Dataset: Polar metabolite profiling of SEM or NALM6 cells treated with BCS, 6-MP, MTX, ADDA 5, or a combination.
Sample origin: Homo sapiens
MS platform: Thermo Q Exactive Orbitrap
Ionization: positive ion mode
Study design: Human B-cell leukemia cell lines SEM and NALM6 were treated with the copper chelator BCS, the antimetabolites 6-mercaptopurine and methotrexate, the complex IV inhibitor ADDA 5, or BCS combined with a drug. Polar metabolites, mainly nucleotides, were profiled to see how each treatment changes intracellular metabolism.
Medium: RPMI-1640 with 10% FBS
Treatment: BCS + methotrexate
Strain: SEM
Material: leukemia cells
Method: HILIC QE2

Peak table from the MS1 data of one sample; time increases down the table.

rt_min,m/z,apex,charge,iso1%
15.20,149.023,1.2e6,-,-
15.20,159.077,3.5e5,-,-
15.64,149.023,1.2e6,-,-
15.75,129.066,2.0e5,-,-
15.75,172.133,1.5e5,-,-
15.77,102.055,5.6e5,-,-
15.95,456.938,3.7e5,1,16
15.95,430.000,2.7e5,1,20
15.98,434.956,2.5e5,1,16
16.08,277.199,2.0e5,-,-
16.11,89.071,2.1e5,-,-
16.18,161.096,1.6e5,-,-
16.21,276.195,1.0e6,-,-
16.26,175.119,7.8e5,-,-
16.31,149.023,1.2e6,-,-
16.39,149.023,1.2e6,-,-
16.44,236.124,5.6e5,-,-
16.44,206.114,3.0e5,1,10
16.81,149.023,1.2e6,-,-
16.81,142.939,1.8e5,-,-
17.22,177.087,2.0e5,-,-
17.43,164.103,5.2e5,1,6
17.45,163.071,1.6e6,1,5
17.58,149.023,1.1e6,-,-
17.68,143.040,1.7e5,-,-
17.71,149.023,1.2e6,-,-
17.87,149.023,1.1e6,-,-
17.92,135.077,2.5e5,-,-
17.94,374.903,1.6e5,-,-
18.07,149.023,1.2e6,-,-
18.25,74.096,9.1e5,-,-
18.28,164.921,6.4e5,-,-
18.30,186.944,3.5e5,1,12
18.30,144.928,3.4e5,-,-
18.30,204.913,2.9e5,-,-
18.30,164.930,1.9e5,-,-
18.33,292.908,2.4e5,1,13
18.33,226.936,2.2e5,-,-
18.33,270.884,1.9e5,-,-
18.36,310.877,2.2e5,-,-
18.36,358.880,1.7e5,-,-
18.53,119.086,4.7e5,-,-
18.53,84.963,2.6e5,-,-
18.53,140.971,2.0e5,-,-
18.56,170.096,2.2e5,-,-
18.58,234.928,5.0e5,-,-
18.60,128.946,1.2e6,-,-
18.60,274.890,3.6e5,-,-
18.60,226.905,3.5e5,-,-
18.60,128.964,2.8e5,-,-
18.65,158.165,9.6e5,-,-
18.65,520.340,3.1e5,-,-
18.65,668.293,2.7e5,-,-
18.68,128.992,7.0e5,-,-
18.68,398.884,6.6e5,-,-
18.68,84.963,6.4e5,-,-
18.68,447.347,3.4e5,-,-
18.68,274.930,3.3e5,-,-
18.68,615.311,2.0e5,-,-
18.70,487.842,1.6e6,-,-
18.70,550.838,1.3e6,-,-
18.70,870.701,1.2e6,-,-
18.70,128.945,1.1e6,-,-
18.70,128.963,7.8e5,-,-
18.70,466.856,6.1e5,-,-
18.70,689.773,4.6e5,-,-
18.70,572.822,4.3e5,-,-
18.70,320.904,3.3e5,-,-
18.70,317.916,2.9e5,-,-
18.70,876.275,2.8e5,-,-
18.70,551.340,2.8e5,-,-
18.70,753.745,2.8e5,-,-
18.70,85.219,2.4e5,-,-
18.70,315.906,2.3e5,-,-
18.70,75.200,1.8e5,-,-
18.72,382.878,1.8e6,-,-
18.72,601.847,1.1e6,-,-
18.72,403.885,6.8e5,-,-
18.72,413.265,5.5e5,1,30
18.72,969.777,4.5e5,-,-
18.72,73.196,4.3e5,-,-
18.72,907.276,4.2e5,-,-
18.72,834.284,4.1e5,-,-
18.72,294.873,4.0e5,-,-
18.72,404.886,3.9e5,-,-
18.72,699.768,3.7e5,-,-
18.72,510.851,3.6e5,-,-
18.72,862.809,3.3e5,-,-
18.72,408.869,3.1e5,-,-
18.72,72.758,3.0e5,-,-
18.72,854.294,2.5e5,-,-
18.72,921.712,2.5e5,-,-
18.72,274.885,2.5e5,-,-
18.75,274.894,1.2e6,-,-
18.75,583.810,1.2e6,-,-
18.75,729.792,1.1e6,-,-
18.75,711.754,1.0e6,-,-
18.75,813.774,9.3e5,-,-
18.75,593.832,8.9e5,-,-
18.75,316.920,8.7e5,-,-
18.75,274.922,8.2e5,-,-
18.75,157.083,6.8e5,-,-
18.75,793.764,6.4e5,-,-
18.75,340.898,5.5e5,-,-
18.75,526.831,5.5e5,-,-
18.75,717.831,5.3e5,-,-
18.75,438.832,5.2e5,-,-
18.75,274.935,5.2e5,-,-
18.75,739.814,5.1e5,-,-
18.75,929.759,4.9e5,-,-
18.75,815.746,4.9e5,-,-
18.75,487.868,4.6e5,-,-
18.75,169.980,4.1e5,-,-
18.75,170.950,4.0e5,-,-
18.75,624.330,3.8e5,-,-
18.75,532.833,3.1e5,-,-
18.75,781.802,3.1e5,-,-
18.75,604.321,3.0e5,-,-
18.75,234.077,2.7e5,-,-
18.75,610.768,2.5e5,-,-
18.75,91.420,2.1e5,-,-
18.77,212.936,1.9e6,-,-
18.77,603.819,1.8e6,-,-
18.77,656.801,1.4e6,-,-
18.77,612.837,1.4e6,-,-
18.77,864.783,1.2e6,-,-
18.77,954.684,1.2e6,-,-
18.77,625.787,1.2e6,-,-
18.77,594.803,1.2e6,-,-
18.77,875.774,9.9e5,-,-
18.77,895.784,9.4e5,-,-
18.77,709.782,8.0e5,-,-
18.77,332.868,7.9e5,-,-
18.77,897.756,7.2e5,-,-
18.77,939.749,6.6e5,-,-
18.77,633.849,5.5e5,-,-
18.77,553.312,4.2e5,-,-
18.77,842.801,3.7e5,-,-
18.77,593.330,3.6e5,-,-
18.77,960.258,3.5e5,2,66
18.77,462.877,3.4e5,-,-
18.77,941.719,3.3e5,-,-
18.77,635.321,3.1e5,-,-
18.77,773.754,3.1e5,-,-
18.77,845.274,3.0e5,2,77
18.77,334.865,2.5e5,-,-
18.77,770.311,2.5e5,-,-
18.77,951.741,2.3e5,-,-
18.77,806.728,2.3e5,-,-
18.77,357.908,2.1e5,-,-
18.77,688.302,2.0e5,2,127
18.77,84.970,1.8e5,-,-
18.80,605.792,1.8e6,-,-
18.80,519.839,1.7e6,-,-
18.80,561.828,1.5e6,-,-
18.80,623.828,1.5e6,-,-
18.80,791.792,1.5e6,-,-
18.80,696.819,1.4e6,-,-
18.80,685.828,1.3e6,-,-
18.80,687.800,1.2e6,1,22
18.80,749.800,1.2e6,-,-
18.80,848.719,1.1e6,-,-
18.80,866.759,1.0e6,-,-
18.80,678.767,9.1e5,-,-
18.80,937.775,8.5e5,-,-
18.80,910.723,8.5e5,-,-
18.80,740.783,7.7e5,-,-
18.80,572.806,7.6e5,-,-
18.80,625.802,7.2e5,-,-
18.80,792.293,5.6e5,-,-
18.80,751.772,5.4e5,-,-
18.80,504.804,5.2e5,-,-
18.80,708.311,4.7e5,-,-
18.80,70.754,3.4e5,-,-
18.80,918.266,3.2e5,-,-
18.80,250.949,3.2e5,-,-
18.80,572.851,3.0e5,-,-
18.80,193.131,2.8e5,-,-
18.80,949.266,2.7e5,-,-
18.80,75.200,2.6e5,-,-
18.80,761.292,2.6e5,2,146
18.80,795.737,2.6e5,-,-
18.80,686.330,2.5e5,-,-
18.80,972.719,2.5e5,-,-
18.80,658.803,2.5e5,-,-
18.80,425.287,2.2e5,-,-
18.80,871.704,2.2e5,-,-
18.80,86.974,1.8e5,-,-
18.80,203.223,1.8e5,-,-
18.82,634.819,1.6e6,-,-
18.82,780.801,1.5e6,-,-
18.82,694.846,1.2e6,-,-
18.82,811.802,1.2e6,-,-
18.82,539.847,1.1e6,-,-
18.82,948.765,1.1e6,-,-
18.82,667.792,1.1e6,-,-
18.82,413.860,9.9e5,-,-
18.82,234.929,9.9e5,-,-
18.82,932.702,9.7e5,-,-
18.82,886.765,9.5e5,-,-
